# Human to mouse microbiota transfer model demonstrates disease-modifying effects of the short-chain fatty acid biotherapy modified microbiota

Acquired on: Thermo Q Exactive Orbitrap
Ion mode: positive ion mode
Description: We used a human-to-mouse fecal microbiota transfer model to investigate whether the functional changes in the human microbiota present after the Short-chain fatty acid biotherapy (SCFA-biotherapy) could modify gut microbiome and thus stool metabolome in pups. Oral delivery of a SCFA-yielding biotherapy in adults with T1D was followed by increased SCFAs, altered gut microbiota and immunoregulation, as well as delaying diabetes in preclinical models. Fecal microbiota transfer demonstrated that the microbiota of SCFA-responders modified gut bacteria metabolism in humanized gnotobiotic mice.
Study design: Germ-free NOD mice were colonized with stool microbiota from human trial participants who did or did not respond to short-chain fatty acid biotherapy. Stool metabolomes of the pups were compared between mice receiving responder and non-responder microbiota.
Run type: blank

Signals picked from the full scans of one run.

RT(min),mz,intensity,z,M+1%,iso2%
16.41,373.2586,9.0e4,-,-,-
16.41,261.0529,8.7e4,-,-,-
16.43,288.0076,4.6e5,-,-,-
16.43,152.9204,4.6e5,-,-,-
16.43,249.0459,3.7e5,-,-,-
16.43,354.7805,3.1e5,-,-,-
16.43,362.8128,2.2e5,-,-,-
16.43,480.7421,1.3e5,-,-,-
16.43,204.0064,1.1e5,-,-,-
16.43,314.2082,1.0e5,-,-,-
16.43,162.9064,1.0e5,-,-,-
16.44,383.2294,1.7e5,-,-,-
16.44,94.9414,1.2e5,-,-,-
16.46,176.0935,2.5e5,-,-,-
16.46,678.6560,2.3e5,-,-,-
16.46,274.1403,1.1e5,-,-,-
16.46,205.1019,1.1e5,-,-,-
16.47,196.8756,3.0e5,-,-,-
16.47,578.6993,1.9e5,-,-,-
16.47,141.0661,1.3e5,-,-,-
16.47,413.1892,1.2e5,-,-,-
16.47,214.1189,1.1e5,-,-,-
16.47,106.0864,1.1e5,-,-,-
16.47,538.6720,1.1e5,-,-,-
16.47,184.0738,9.7e4,-,-,-
16.47,182.1543,9.7e4,-,-,-
16.47,103.1231,8.8e4,-,-,-
16.49,421.1743,2.0e5,-,-,-
16.49,328.0471,1.9e5,-,-,-
16.49,342.2659,1.5e5,-,-,-
16.49,398.3254,1.4e5,-,-,-
16.51,176.8920,3.7e5,-,-,-
16.51,252.8420,2.7e5,-,-,-
16.51,247.1266,2.3e5,-,-,-
16.51,462.7698,2.2e5,-,-,-
16.51,277.0958,1.4e5,-,-,-
16.51,978.5254,1.2e5,-,-,-
16.51,130.1342,8.6e4,-,-,-
16.52,176.8550,2.1e5,-,-,-
16.52,131.1295,1.9e5,-,-,-
